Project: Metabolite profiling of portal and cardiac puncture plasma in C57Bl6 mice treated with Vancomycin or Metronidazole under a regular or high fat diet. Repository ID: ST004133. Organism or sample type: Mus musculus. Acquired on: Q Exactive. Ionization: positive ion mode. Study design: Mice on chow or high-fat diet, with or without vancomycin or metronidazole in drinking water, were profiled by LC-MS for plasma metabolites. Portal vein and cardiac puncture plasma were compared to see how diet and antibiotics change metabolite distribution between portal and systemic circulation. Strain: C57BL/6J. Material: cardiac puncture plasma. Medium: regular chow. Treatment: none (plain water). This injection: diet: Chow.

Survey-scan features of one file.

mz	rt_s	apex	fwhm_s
318.225	111	3.2e6	5
301.199	112	2.2e7	3
319.209	112	1.2e7	3
215.127	112	6.5e6	3
460.213	112	5.4e6	2
233.137	112	3.3e6	3
259.152	113	4.9e7	3
241.142	113	6.0e6	3
276.178	113	4.5e6	3
265.002	113	2.9e7	3
216.122	113	1.8e7	3
199.095	113	1.2e7	3
287.183	113	1.4e8	3
305.193	113	1.4e7	3
123.080	113	4.9e6	4
159.064	113	4.7e6	3
201.111	113	4.7e6	4
327.175	113	4.6e6	3
202.106	114	6.6e7	2
185.080	114	9.1e6	3
322.220	114	5.0e6	3
245.137	114	6.1e7	3
262.163	114	8.8e6	2
315.132	114	5.6e6	5
187.095	115	1.2e8	2
273.168	115	1.0e8	3
169.085	115	5.6e7	2
204.122	115	3.5e7	2
151.075	115	2.9e7	2
227.126	115	2.7e7	4
123.080	115	2.4e7	2
141.090	115	5.6e6	2
308.204	115	4.2e6	2
213.111	115	2.7e7	2
230.137	115	7.8e6	2
231.121	115	2.1e7	2
291.178	115	8.6e6	3
173.080	115	3.2e6	5
217.106	115	1.1e7	2
686.464	116	4.3e7	3
372.125	116	9.9e6	3
271.152	116	4.2e6	3
228.194	116	2.3e7	2
214.179	116	3.6e6	2
199.045	119	1.3e7	9
231.071	119	5.4e7	8
188.066	119	3.3e7	7
156.039	119	1.2e7	5
169.085	123	5.1e6	5
255.157	137	5.4e6	4
273.168	137	2.9e7	4
291.178	137	5.1e6	4
259.152	138	5.0e6	3
199.096	138	3.2e6	3
169.085	139	5.1e6	3
228.194	139	5.6e7	2
301.116	139	3.5e6	6
243.121	139	3.1e6	3
214.179	139	1.1e7	2
245.137	139	2.4e7	3
227.126	139	2.3e7	3
263.147	139	3.2e6	3
244.189	140	7.5e6	2
226.179	140	5.3e6	2
207.158	140	5.0e6	3
615.428	140	3.2e6	3
231.071	140	1.0e8	3
188.066	140	5.5e7	3
156.039	140	1.6e7	3
213.111	140	8.7e6	5
333.142	140	3.0e6	5
199.045	140	1.7e7	3
274.076	142	4.2e6	6
287.194	149	6.9e6	17
217.055	172	5.6e6	17
174.050	172	4.5e6	17
127.049	173	8.9e6	20
220.116	178	6.3e6	18
245.075	181	4.2e6	21
113.034	181	1.5e7	19
113.034	193	1.0e7	2
686.464	193	1.3e7	28
124.086	200	3.4e6	2
616.172	200	2.0e7	10
669.175	200	1.4e7	12
124.086	204	3.8e6	9
159.050	213	8.3e6	6
159.050	218	9.9e6	9
176.037	223	6.4e6	7
240.034	223	6.0e6	12
123.055	223	7.2e7	10
153.040	229	7.9e6	14
151.096	235	4.0e6	16
139.049	240	4.5e6	10
250.092	244	7.2e6	12
133.060	249	9.9e7	6
115.050	249	6.1e7	8
90.054	249	1.7e7	1
134.063	249	5.0e6	8
90.054	250	1.7e7	4
133.060	251	9.5e7	2
475.834	252	1.0e7	11
473.836	252	3.5e6	11
477.832	252	9.9e6	11
90.055	253	1.1e7	2
195.122	255	6.7e6	12
141.017	255	5.5e6	9
245.075	256	8.9e6	9
153.065	259	8.7e6	6
169.035	262	3.3e6	9
173.066	264	6.7e6	6
139.049	272	9.0e6	6
244.062	279	3.7e6	9
79.021	281	2.3e8	1
126.021	281	4.4e6	2
168.032	281	4.0e6	2
81.016	281	3.7e7	1
79.021	282	9.7e8	1
157.034	282	3.4e7	1
80.020	282	1.4e7	1
81.025	283	6.4e6	2
74.096	283	4.2e6	4
81.025	284	8.0e6	2
81.015	284	3.1e6	3
79.021	284	3.0e9	1
79.021	285	3.3e9	1
158.034	285	5.2e6	9
80.020	286	3.0e7	4
81.025	286	7.5e6	1
120.047	286	4.7e6	15
80.024	287	7.7e7	12
79.021	287	3.4e9	1
157.034	287	3.0e8	7
80.020	287	2.9e7	2
79.021	288	3.4e9	2
137.045	290	1.4e7	1
79.021	293	2.0e9	3
159.027	294	1.0e7	6
137.045	295	8.8e7	8
81.025	295	3.9e6	3
198.096	295	2.4e7	10
79.021	296	1.3e9	2
180.086	296	8.5e6	9
81.017	296	5.8e7	2
79.021	297	9.9e8	2
203.051	298	4.2e7	5
79.021	299	7.3e8	2
153.065	299	4.2e7	2
269.086	299	1.1e7	5
154.049	299	4.1e6	4
154.068	300	3.7e6	5
627.530	300	1.5e7	3
79.021	301	4.5e8	1
80.020	301	3.7e6	3
79.021	302	5.3e8	2
79.021	303	4.1e8	2
268.102	305	2.6e7	5
181.052	305	5.2e6	6
79.021	307	2.6e8	2
81.017	308	1.1e7	3
79.021	310	2.3e8	3
81.017	311	9.1e6	3
79.021	311	1.7e8	3
79.021	313	1.5e8	1
81.017	313	7.6e6	2
257.073	314	1.0e7	8
79.021	315	1.3e8	1
79.021	320	1.2e8	3
79.021	322	1.0e8	2
79.021	323	9.5e7	3
79.021	325	8.3e7	1
79.021	325	8.4e7	3
244.077	327	3.4e6	5
776.552	330	5.7e6	3
79.021	331	5.7e7	1
748.520	332	6.6e6	3
778.567	333	3.5e6	3
792.546	333	3.4e6	3
326.375	334	2.3e7	3
79.021	334	5.1e7	2
768.547	334	4.0e6	3
764.515	335	9.7e6	3
360.360	336	5.9e6	3
298.344	337	7.4e6	3
79.021	337	4.7e7	3
744.548	338	4.9e6	3
332.328	339	2.9e7	3
716.516	340	4.2e6	3
79.021	341	4.7e7	4
79.021	342	4.6e7	2
304.298	343	6.9e6	3
79.021	346	4.1e7	2
368.422	347	5.2e6	3
79.021	347	4.0e7	5
494.209	348	9.2e6	9
74.096	350	3.1e6	2
139.049	352	3.2e6	4
79.021	352	3.4e7	2
130.158	352	3.5e6	9
79.021	353	3.4e7	3
430.386	355	6.6e6	3
214.252	357	3.4e7	3
309.055	357	4.8e6	4
74.096	357	3.4e6	1
402.355	358	3.8e6	3
79.021	358	3.1e7	2
487.176	359	6.0e6	3
244.091	360	9.0e6	5
112.050	360	7.4e6	5
130.158	360	6.5e6	2
79.021	361	2.8e7	1
266.073	362	5.0e6	3
130.158	362	9.2e7	1
74.096	362	3.3e6	2
79.021	363	2.4e7	1
387.081	363	9.2e7	3
130.158	364	1.6e8	3
131.162	364	1.3e7	3
203.138	365	6.8e6	4
74.096	366	3.8e6	3
79.021	366	2.3e7	1
455.185	367	7.8e6	3
112.050	367	7.3e6	4
74.096	367	3.9e6	1
74.096	367	4.3e6	2
79.021	368	2.4e7	2
74.096	369	4.2e6	2
150.057	371	4.2e6	4
126.021	371	4.7e6	1
74.096	371	3.7e6	3
104.061	372	9.1e6	1
543.236	373	3.2e6	3
103.053	374	4.4e6	2
245.074	374	1.3e8	5
204.048	374	6.0e9	4
187.021	374	9.2e7	4
104.061	374	1.7e7	3
417.128	374	3.2e6	3
228.047	374	3.2e7	4
222.058	374	5.9e6	4
246.077	375	1.4e7	5
331.057	375	1.1e7	3
247.069	375	6.1e6	5
121.087	375	4.7e6	3
167.015	375	4.2e6	4
329.061	375	1.3e8	3
330.065	376	1.2e7	3
579.089	376	6.2e6	3
704.102	376	5.8e6	2
128.017	376	1.0e7	2
126.021	377	2.8e8	4
251.035	377	4.3e7	3
501.063	377	4.6e6	3
376.049	377	3.3e6	2
74.096	378	4.2e6	2
167.048	378	3.1e6	3
221.091	378	3.7e6	3
148.003	378	9.1e6	6
152.106	378	3.0e6	3
135.080	379	7.6e6	3
79.021	380	1.7e7	2
216.068	380	5.5e6	3
74.096	381	5.4e6	5
79.021	382	1.7e7	1
79.021	382	1.7e7	6
526.290	382	4.8e6	3
160.075	383	1.9e7	3
177.101	383	1.1e7	3
175.086	383	3.0e6	3
202.052	384	1.7e8	4
243.078	384	1.1e7	4
482.321	384	8.4e6	3
403.096	384	8.3e6	4
185.026	384	5.3e6	4
413.284	385	1.8e7	3
74.096	386	5.1e6	3
79.021	386	1.4e7	3
397.289	387	4.5e6	3
478.290	387	3.3e6	3
74.096	387	5.2e6	1
454.290	388	8.8e6	3
309.178	389	1.4e8	4
331.160	389	7.7e6	4
427.300	390	1.3e8	6
79.021	390	1.3e7	1
74.096	390	5.4e6	1
79.021	392	1.3e7	2
74.096	392	6.5e6	5
79.021	393	1.2e7	3
114.066	393	3.9e7	1
445.310	394	1.6e7	4
136.047	394	6.8e6	2
114.066	394	8.7e7	3
227.124	394	6.0e6	3
790.566	395	3.1e6	3
173.070	396	3.3e6	2
205.096	399	3.2e7	3
188.070	399	1.4e7	3
782.562	400	1.0e8	3
780.547	400	1.8e7	3
86.950	400	3.9e6	3
79.021	400	8.1e6	9
234.068	400	6.3e6	3
768.583	400	3.3e6	3
784.577	401	5.3e7	3
87.398	401	6.4e6	3
87.396	401	4.9e6	3
786.593	402	1.8e8	3
87.509	402	3.2e6	3
87.398	402	5.7e6	1
429.315	402	4.0e6	3
84.282	402	3.3e6	1
772.578	403	5.4e6	3
84.393	403	4.1e6	2
84.394	404	5.5e6	5
756.547	404	6.2e6	6
79.021	404	5.1e6	2
84.283	404	1.3e7	3
84.282	404	9.6e6	3
758.562	405	3.5e8	5
84.395	405	6.1e6	3
84.283	406	1.3e7	3
400.339	406	3.0e6	3
732.548	407	7.4e6	3
734.564	407	2.4e7	3
158.092	408	3.0e6	2
79.021	408	7.8e6	2
167.089	409	3.4e6	1
79.021	411	7.7e6	4
166.085	411	7.4e7	4
120.080	411	1.7e7	4
174.135	411	3.5e7	2
128.130	411	4.7e6	2
173.129	412	3.6e6	3
74.096	412	1.1e7	1
79.021	413	7.2e6	2
74.096	414	1.3e7	1
74.096	416	1.4e7	6
102.127	416	3.2e6	6
79.021	417	7.4e6	7
72.080	418	3.1e6	2
182.080	418	1.3e7	4
171.148	419	4.6e8	4
193.130	419	1.1e8	5
363.270	419	2.5e7	5
341.288	419	4.2e6	3
72.080	419	3.5e6	1
172.145	419	3.3e6	3
74.096	421	1.5e7	1
74.096	422	1.5e7	1
102.127	422	3.3e6	5
79.021	422	6.6e6	3
74.096	422	1.6e7	2
132.101	423	8.1e6	1
74.096	424	1.5e7	1
79.021	424	6.2e6	1
86.096	425	9.6e6	2
176.065	426	3.9e6	4
132.101	426	9.0e7	4
86.096	426	1.6e7	3
74.096	426	1.6e7	3
74.096	427	2.1e7	2
74.096	428	2.1e7	1
86.096	428	4.3e6	1
150.058	429	6.2e6	1
74.096	429	2.1e7	5
130.086	429	3.6e6	2
785.646	429	4.0e6	6
130.086	430	4.1e6	2
150.057	431	1.7e7	3
284.242	431	4.9e6	3
79.021	432	6.0e6	3
787.661	433	4.4e6	6
86.096	433	9.5e6	1
79.021	433	5.6e6	1
132.101	434	4.8e7	4
86.096	434	9.8e6	4
133.104	434	3.3e6	1
79.021	435	5.0e6	1
74.096	435	1.4e7	3
102.127	436	3.0e6	4
116.106	438	4.2e6	1
703.569	438	2.0e7	4
74.096	438	1.2e7	1
74.096	439	1.3e7	2
116.106	439	6.9e6	1
116.106	439	7.9e6	2
701.553	439	3.3e6	4
116.106	440	8.2e6	1
74.096	440	1.4e7	2
79.021	440	5.5e6	1
158.963	441	3.1e6	1
90.976	441	1.4e7	1
79.021	441	4.9e6	3
102.127	441	3.2e6	3
725.551	441	3.9e6	6
362.923	444	4.4e7	6
430.911	444	4.1e7	6
498.898	444	2.4e7	6
566.885	444	1.5e7	6
